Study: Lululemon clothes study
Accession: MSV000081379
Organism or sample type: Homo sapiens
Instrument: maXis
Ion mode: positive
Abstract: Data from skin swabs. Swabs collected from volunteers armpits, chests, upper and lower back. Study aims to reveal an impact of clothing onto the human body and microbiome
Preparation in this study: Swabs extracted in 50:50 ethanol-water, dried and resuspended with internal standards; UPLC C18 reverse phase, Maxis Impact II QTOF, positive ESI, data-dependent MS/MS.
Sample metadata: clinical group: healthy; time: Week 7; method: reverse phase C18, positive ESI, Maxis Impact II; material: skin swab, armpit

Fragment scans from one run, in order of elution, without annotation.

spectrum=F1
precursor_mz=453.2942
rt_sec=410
(453.2957 100.0)
(451.2390 12.1)
(443.2977 13.9)
(442.8156 10.7)
(433.1987 16.1)
(420.2342 10.4)
(408.2814 10.4)
(397.1761 11.4)
(383.1876 10.4)
(381.1399 11.1)
(379.1662 23.2)
(275.1943 11.4)
(221.1451 10.7)
(221.1184 11.4)
(188.1040 11.8)
(177.1118 10.0)
(133.0963 12.9)
(111.0791 14.6)
END

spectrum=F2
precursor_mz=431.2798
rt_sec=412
(431.2802 100.0)
(429.3232 30.2)
(429.1594 23.0)
(428.7678 28.6)
(425.3120 25.4)
(420.2917 22.2)
(405.7585 21.4)
(395.3706 40.5)
(359.6977 27.8)
(319.0592 27.0)
(289.1566 27.8)
(277.0013 26.2)
(263.2748 22.2)
(260.7057 34.9)
(253.0172 31.0)
(213.1168 27.8)
(169.1106 23.8)
(134.0838 28.6)
END

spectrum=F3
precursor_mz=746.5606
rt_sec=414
(746.5657 100.0)
(680.7792 18.4)
(645.1150 13.9)
(575.2839 15.4)
(552.7769 15.4)
(505.2263 14.4)
(311.1654 18.9)
(241.0734 16.4)
(221.1422 13.9)
(191.1453 13.4)
(183.2091 17.9)
(177.1142 33.3)
(167.1068 15.9)
(141.1719 16.4)
(133.0855 24.9)
(128.0672 19.9)
(117.0941 15.4)
(99.1221 16.4)
END

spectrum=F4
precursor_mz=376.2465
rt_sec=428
(376.2478 100.0)
(347.2410 15.0)
(347.1779 14.4)
(296.2668 16.6)
(295.2561 51.9)
(294.1112 13.9)
(290.1764 12.3)
(289.1372 17.1)
(247.0808 19.8)
(232.1319 30.0)
(207.1753 14.4)
(203.1114 21.4)
(191.0542 21.9)
(175.1323 20.8)
(174.0922 17.7)
(173.1430 13.4)
(173.0513 16.0)
(97.1020 16.0)
END

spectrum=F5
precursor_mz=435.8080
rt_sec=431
(435.8135 39.0)
(427.7172 34.0)
(427.3095 37.0)
(417.3359 100.0)
(413.2758 40.0)
(400.3318 48.0)
(399.3241 60.0)
(377.2092 36.0)
(373.3264 37.0)
(333.1916 75.0)
(305.2543 47.0)
(281.0825 34.0)
(262.1284 36.0)
(213.1222 35.0)
(182.1671 38.0)
(177.1131 39.0)
(133.0878 44.0)
(89.0576 38.0)
END

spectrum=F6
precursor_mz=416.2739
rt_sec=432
(416.2757 100.0)
(414.7690 8.5)
(414.3268 33.3)
(414.2379 8.0)
(413.7704 16.0)
(413.3147 10.0)
(393.2082 8.0)
(372.9955 10.0)
(311.1930 8.3)
(301.0954 10.8)
(285.2513 8.5)
(210.1180 8.0)
(209.0628 10.0)
(188.1038 10.5)
(178.0008 8.3)
(177.1171 13.1)
(161.1318 8.5)
(89.0611 19.7)
END

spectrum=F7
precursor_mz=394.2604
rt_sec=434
(394.2572 100.0)
(391.7596 19.5)
(391.2749 23.7)
(391.2237 21.2)
(353.2707 19.5)
(352.1748 27.1)
(329.1646 42.4)
(312.1558 24.6)
(311.1580 20.3)
(281.0687 19.5)
(217.0325 17.8)
(201.0241 18.6)
(199.0272 31.3)
(178.0138 29.7)
(168.0318 16.9)
(157.1198 21.2)
(153.0156 25.4)
(99.1198 28.0)
END

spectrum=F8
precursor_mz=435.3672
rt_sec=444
(435.3626 71.3)
(417.3346 27.9)
(399.3199 36.1)
(329.3069 23.8)
(285.2757 32.0)
(270.9975 33.6)
(240.1483 44.3)
(239.1472 100.0)
(237.1372 27.1)
(215.1881 32.0)
(209.0999 25.4)
(196.1272 30.3)
(159.1382 22.9)
(151.0933 29.5)
(134.0925 24.6)
(133.0820 38.5)
(99.1237 26.2)
(89.0527 23.8)
END

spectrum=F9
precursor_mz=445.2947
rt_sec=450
(445.2960 100.0)
(443.3765 8.2)
(434.3084 9.4)
(411.3728 9.1)
(393.2000 9.1)
(375.1020 12.6)
(299.2906 8.5)
(288.1983 12.0)
(224.1459 10.6)
(207.0863 7.9)
(177.1033 9.1)
(171.1205 8.8)
(166.0757 11.4)
(135.1162 7.9)
(133.0854 21.4)
(90.0599 8.8)
(89.0615 13.5)
(85.1029 8.2)
END

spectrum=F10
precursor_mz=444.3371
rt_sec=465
(367.2701 7.6)
(353.2859 4.8)
(349.2474 7.9)
(292.2253 6.3)
(291.2193 7.6)
(234.1749 6.9)
(233.1739 31.9)
(231.1975 4.8)
(175.1330 64.8)
(174.1589 4.7)
(173.1551 51.6)
(173.1149 5.5)
(157.1249 6.2)
(118.0920 9.1)
(117.0911 100.0)
(115.1120 41.5)
(115.0757 10.9)
(101.0961 5.7)
END

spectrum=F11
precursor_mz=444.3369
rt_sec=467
(367.2722 3.5)
(349.2579 8.0)
(291.2151 11.1)
(234.1776 6.6)
(233.1747 27.2)
(176.1351 10.0)
(175.1334 49.7)
(174.1586 3.3)
(173.1531 21.9)
(173.1175 4.0)
(159.1419 3.4)
(118.0931 8.6)
(117.1120 3.0)
(117.0910 100.0)
(115.1117 48.4)
(115.0758 7.1)
(101.0944 4.1)
(99.0789 5.2)
END

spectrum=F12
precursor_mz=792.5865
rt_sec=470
(523.3854 10.6)
(349.2589 18.1)
(291.2180 19.3)
(289.2354 11.1)
(249.2071 8.8)
(234.1780 19.5)
(233.1771 66.3)
(232.2001 11.6)
(231.1961 35.9)
(176.1349 12.2)
(175.1330 67.7)
(174.1565 21.4)
(173.1541 92.4)
(159.1388 10.5)
(117.0905 100.0)
(116.1139 12.4)
(115.1114 68.6)
(99.0819 12.1)
END

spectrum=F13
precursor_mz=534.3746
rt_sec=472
(371.2364 27.9)
(353.2299 15.6)
(313.1985 17.8)
(291.2196 29.8)
(234.1815 15.0)
(233.1748 42.1)
(215.1640 56.2)
(176.1418 17.6)
(175.1341 98.0)
(173.1522 18.9)
(157.1232 79.9)
(118.0923 16.1)
(117.0919 100.0)
(115.1133 20.9)
(115.0761 46.5)
(99.0807 78.3)
(81.0701 28.7)
(81.0312 41.8)
END

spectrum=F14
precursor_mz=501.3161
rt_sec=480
(501.3158 85.7)
(499.0942 30.4)
(363.1311 20.5)
(308.1003 22.4)
(307.1051 31.7)
(253.0549 30.4)
(249.0632 32.3)
(233.1100 26.1)
(213.0235 21.7)
(209.0297 34.2)
(207.0207 25.5)
(202.0480 20.5)
(191.0199 39.1)
(182.0704 23.0)
(173.1507 19.3)
(152.9864 19.9)
(118.0917 26.1)
(115.1097 100.0)
END

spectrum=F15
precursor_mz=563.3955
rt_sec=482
(545.3566 17.2)
(469.3086 15.3)
(429.2751 16.3)
(353.2236 16.6)
(273.2029 32.8)
(247.0423 15.3)
(233.1723 51.5)
(215.1646 33.4)
(177.1175 21.8)
(175.1312 43.9)
(158.1265 21.2)
(157.1222 100.0)
(135.0973 16.9)
(117.0902 66.6)
(115.0768 27.9)
(101.0961 19.9)
(99.0802 44.5)
(81.0296 27.0)
END

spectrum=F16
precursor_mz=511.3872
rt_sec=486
(371.2375 8.6)
(369.2628 8.7)
(347.2811 9.6)
(291.2163 16.7)
(289.2373 10.9)
(234.1790 8.4)
(233.1737 42.9)
(231.1957 31.9)
(214.1546 19.3)
(185.1340 11.6)
(175.1333 63.9)
(174.1567 10.0)
(173.1537 74.9)
(117.0906 98.3)
(115.1118 100.0)
(101.0954 24.4)
(99.0808 9.3)
(81.0307 46.3)
END

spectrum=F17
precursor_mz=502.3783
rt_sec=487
(407.3079 4.7)
(349.2588 5.7)
(292.2216 5.6)
(291.2166 14.8)
(251.1861 7.8)
(234.1773 4.7)
(233.1750 31.1)
(176.1357 8.4)
(175.1321 40.8)
(174.1551 6.6)
(173.1535 30.3)
(159.1365 4.5)
(135.1018 9.5)
(117.0910 100.0)
(115.1109 32.9)
(115.0750 12.5)
(101.0958 15.3)
(99.0807 10.2)
END

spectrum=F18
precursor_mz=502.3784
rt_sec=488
(349.2580 5.8)
(291.2175 7.5)
(251.1848 3.9)
(234.1786 3.7)
(233.1754 29.7)
(231.1929 3.6)
(176.1354 7.3)
(175.1331 59.6)
(174.1562 5.8)
(173.1539 33.4)
(135.1004 5.7)
(118.0940 6.5)
(117.0908 100.0)
(116.1150 5.9)
(115.1118 40.8)
(115.0762 11.6)
(101.0965 8.0)
(99.0807 3.1)
END

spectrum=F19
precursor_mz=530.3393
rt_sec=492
(530.3419 100.0)
(408.3138 32.3)
(365.1419 41.2)
(354.7219 51.0)
(347.1379 38.2)
(292.1035 32.3)
(289.0952 32.3)
(249.0587 83.3)
(233.1764 60.8)
(209.0294 49.0)
(204.0914 33.3)
(189.0147 45.1)
(183.0851 41.2)
(176.1382 33.3)
(173.1536 59.8)
(161.0075 42.2)
(117.0888 58.8)
(115.1119 95.1)
END

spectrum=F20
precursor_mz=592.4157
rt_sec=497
(589.3900 17.8)
(527.3524 21.2)
(487.3256 21.6)
(429.2909 40.9)
(427.2639 17.8)
(367.6988 17.3)
(255.1560 25.5)
(235.1448 17.3)
(233.1729 68.3)
(215.1643 24.0)
(175.1333 30.8)
(172.1380 20.7)
(157.1216 100.0)
(117.0895 24.0)
(115.0961 24.0)
(115.0754 31.7)
(101.0954 25.0)
(99.0818 28.9)
END

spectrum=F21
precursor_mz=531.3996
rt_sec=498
(407.3031 6.4)
(349.2576 10.6)
(291.2175 15.8)
(234.1791 12.7)
(233.1747 33.8)
(176.1368 7.7)
(175.1335 80.0)
(174.1577 12.7)
(173.1544 58.5)
(159.1365 8.6)
(135.1015 8.0)
(118.0970 12.2)
(117.0915 100.0)
(116.1148 6.7)
(115.1124 81.6)
(115.0752 11.6)
(101.0966 20.5)
(99.0806 6.4)
END

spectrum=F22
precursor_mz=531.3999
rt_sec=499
(349.2618 6.4)
(309.2269 3.6)
(291.2180 6.6)
(233.1765 30.2)
(231.1977 5.0)
(176.1351 6.0)
(175.1338 57.8)
(174.1587 5.6)
(173.1542 44.7)
(173.1201 3.3)
(118.0968 7.6)
(117.0920 100.0)
(116.1157 4.3)
(115.1126 48.5)
(115.0767 7.4)
(101.0961 8.2)
(99.0804 3.5)
END

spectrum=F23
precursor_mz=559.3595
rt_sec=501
(559.3594 100.0)
(537.3002 20.8)
(365.1445 22.0)
(349.2523 22.6)
(347.1411 19.6)
(291.2210 25.6)
(251.0553 42.3)
(249.0601 35.1)
(233.1667 54.8)
(231.0499 36.3)
(193.0286 20.2)
(191.0211 23.8)
(175.1329 47.6)
(173.1544 60.1)
(117.0933 39.9)
(115.1122 60.7)
(115.0794 21.4)
(102.1004 21.4)
END

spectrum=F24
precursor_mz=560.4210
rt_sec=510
(407.3000 3.6)
(349.2584 5.7)
(291.2171 12.3)
(233.1756 32.5)
(231.1952 5.7)
(176.1374 6.7)
(175.1337 53.1)
(174.1579 6.6)
(173.1539 52.2)
(118.0941 7.8)
(117.0914 100.0)
(116.1152 4.3)
(115.1125 54.8)
(115.0754 8.4)
(101.0966 8.4)
(99.0799 4.5)
END

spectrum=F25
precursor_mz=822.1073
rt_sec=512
(523.3941 10.0)
(407.2980 25.2)
(367.2652 9.6)
(349.2583 25.5)
(291.2162 32.6)
(233.1727 54.5)
(231.1956 26.8)
(189.1492 10.5)
(175.1323 74.5)
(174.1580 18.3)
(173.1540 100.0)
(159.1414 9.8)
(157.1222 17.4)
(118.0956 10.1)
(117.0909 95.3)
(115.1125 45.1)
(115.0749 14.0)
(101.0968 12.1)
END

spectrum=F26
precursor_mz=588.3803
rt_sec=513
(588.3826 76.0)
(585.6500 31.2)
(523.3631 31.2)
(481.2369 62.5)
(408.1857 30.2)
(349.1366 37.5)
(305.0852 43.8)
(267.0613 30.2)
(250.0661 35.4)
(249.0751 35.4)
(247.0491 54.2)
(231.1977 35.4)
(176.1506 30.2)
(175.1323 43.8)
(173.1544 89.6)
(159.1305 35.4)
(117.0878 62.5)
(115.1106 100.0)
END

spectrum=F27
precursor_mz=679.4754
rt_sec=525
(677.4605 23.7)
(676.9570 22.2)
(611.9178 27.1)
(611.4177 60.9)
(551.3138 22.7)
(371.2360 25.6)
(349.2585 23.2)
(273.1995 26.1)
(233.1745 32.9)
(206.1328 22.7)
(175.1295 30.9)
(159.1403 22.2)
(157.1204 100.0)
(118.0948 22.2)
(117.0906 27.5)
(115.0730 26.1)
(101.0961 27.1)
(99.0788 33.8)
END

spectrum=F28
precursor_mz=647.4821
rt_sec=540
(407.3031 6.9)
(349.2620 10.1)
(291.2203 18.5)
(234.1818 6.8)
(233.1765 28.9)
(231.1978 9.9)
(176.1363 8.9)
(175.1337 59.3)
(174.1574 10.4)
(173.1552 75.9)
(159.1381 5.8)
(118.0942 10.6)
(117.1153 5.0)
(117.0922 100.0)
(115.1128 68.2)
(115.0759 9.2)
(101.0970 9.0)
(99.0807 6.9)
END

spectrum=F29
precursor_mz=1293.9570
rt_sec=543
(1293.9670 24.0)
(405.3240 11.9)
(365.2930 8.9)
(347.2802 17.0)
(307.2500 23.1)
(289.2376 14.3)
(249.2072 21.5)
(233.1765 8.3)
(232.2027 9.8)
(231.1964 37.6)
(191.1660 8.6)
(175.1340 11.3)
(174.1570 16.9)
(173.1551 100.0)
(158.1285 6.9)
(117.0915 19.4)
(116.1237 6.9)
(115.1122 30.6)
END

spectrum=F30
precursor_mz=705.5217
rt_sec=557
(407.3001 9.8)
(291.2202 27.7)
(234.1798 11.8)
(233.1740 41.2)
(232.2052 9.4)
(231.1950 25.0)
(231.1655 9.4)
(191.1679 9.1)
(176.1347 9.2)
(175.1335 75.2)
(174.1571 25.1)
(173.1552 73.6)
(159.1393 13.5)
(135.1038 11.5)
(117.0925 100.0)
(116.1165 10.5)
(115.1126 65.4)
(115.0769 41.4)
END

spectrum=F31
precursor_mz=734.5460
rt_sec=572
(523.3848 8.8)
(407.3004 8.3)
(351.2748 9.5)
(349.2587 13.2)
(291.2210 24.6)
(289.2426 11.0)
(233.1785 56.7)
(232.1992 9.0)
(231.1949 33.0)
(217.1670 8.3)
(175.1342 48.3)
(174.1577 12.7)
(173.1546 72.1)
(117.0913 61.8)
(116.0990 11.4)
(115.1121 100.0)
(115.0766 18.3)
(99.0815 18.2)
END

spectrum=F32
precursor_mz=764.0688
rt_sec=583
(523.3825 13.9)
(483.3598 11.4)
(425.3094 11.4)
(407.3002 16.5)
(349.2589 23.9)
(291.2182 26.5)
(234.1806 16.9)
(233.1772 66.7)
(231.1963 69.0)
(175.1341 91.7)
(174.1592 15.5)
(173.1551 100.0)
(118.0953 12.7)
(117.0908 66.3)
(116.1165 13.1)
(115.1120 80.6)
(115.0751 20.8)
(101.0971 43.5)
END

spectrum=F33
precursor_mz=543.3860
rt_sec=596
(487.3284 16.5)
(370.2587 21.8)
(331.2104 15.4)
(291.2152 20.2)
(234.1781 13.8)
(233.1749 59.9)
(231.1954 23.1)
(175.1333 74.2)
(173.1532 75.5)
(159.1369 13.8)
(135.1015 14.6)
(118.0944 14.4)
(117.0909 67.8)
(116.1132 12.5)
(115.1116 100.0)
(115.0767 18.1)
(101.0972 19.4)
(81.0315 26.6)
END

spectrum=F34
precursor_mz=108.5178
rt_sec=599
(106.0167 100.0)
(102.0318 75.0)
(98.0150 92.5)
(97.0334 67.5)
(96.0062 75.0)
(90.9523 57.5)
(89.9572 67.5)
(89.0104 75.0)
(74.9360 72.5)
END

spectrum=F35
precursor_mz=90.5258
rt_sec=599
(88.0243 100.0)
(79.7021 10.2)
(79.5155 20.5)
(79.0173 46.4)
END
